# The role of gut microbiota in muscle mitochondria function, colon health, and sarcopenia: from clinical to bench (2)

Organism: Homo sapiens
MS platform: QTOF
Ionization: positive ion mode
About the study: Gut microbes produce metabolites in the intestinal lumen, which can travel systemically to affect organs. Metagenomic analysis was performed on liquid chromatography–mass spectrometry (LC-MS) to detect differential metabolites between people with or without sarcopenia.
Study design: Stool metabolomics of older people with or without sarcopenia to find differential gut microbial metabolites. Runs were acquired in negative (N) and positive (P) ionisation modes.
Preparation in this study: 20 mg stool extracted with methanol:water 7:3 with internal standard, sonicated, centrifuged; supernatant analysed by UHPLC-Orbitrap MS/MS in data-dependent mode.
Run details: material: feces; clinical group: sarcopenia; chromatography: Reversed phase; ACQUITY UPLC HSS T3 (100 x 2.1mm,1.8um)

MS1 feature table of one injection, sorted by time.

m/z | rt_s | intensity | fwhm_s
187.1 | 190 | 8.8e2 | 51
184.1 | 190 | 8.4e2 | 7
311.1 | 190 | 5.1e2 | 9
295.1 | 190 | 5.0e2 | 4
126.0 | 190 | 2.9e2 | 12
377.1 | 190 | 8.6e2 | 2
244.1 | 190 | 5.6e2 | 3
127.1 | 190 | 5.3e2 | 11
107.1 | 190 | 4.4e2 | 27
302.2 | 190 | 4.1e2 | 7
196.1 | 190 | 3.1e2 | 3
259.9 | 190 | 2.8e2 | 13
113.1 | 191 | 6.5e2 | 3
354.1 | 191 | 5.9e2 | 7
252.1 | 191 | 4.6e2 | 4
254.1 | 191 | 3.8e2 | 5
114.0 | 191 | 2.5e2 | 6
156.1 | 191 | 5.8e2 | 7
248.2 | 191 | 4.5e2 | 6
241.1 | 191 | 3.8e2 | 10
209.1 | 192 | 1.2e3 | 14
195.1 | 192 | 7.7e2 | 14
266.2 | 192 | 5.3e2 | 3
272.1 | 192 | 4.3e2 | 3
137.1 | 192 | 3.6e2 | 12
72.1 | 192 | 3.0e2 | 6
247.1 | 192 | 4.9e2 | 2
91.0 | 192 | 4.2e2 | 8
67.1 | 192 | 3.4e2 | 4
243.1 | 193 | 1.0e3 | 5
267.1 | 193 | 9.9e2 | 6
215.1 | 193 | 6.4e2 | 11
139.1 | 193 | 4.6e2 | 11
191.1 | 193 | 4.4e2 | 9
86.1 | 193 | 4.0e2 | 7
228.1 | 193 | 2.9e2 | 4
362.2 | 193 | 7.9e2 | 3
108.0 | 193 | 4.3e2 | 103
125.1 | 193 | 3.3e2 | 17
297.1 | 193 | 3.1e2 | 3
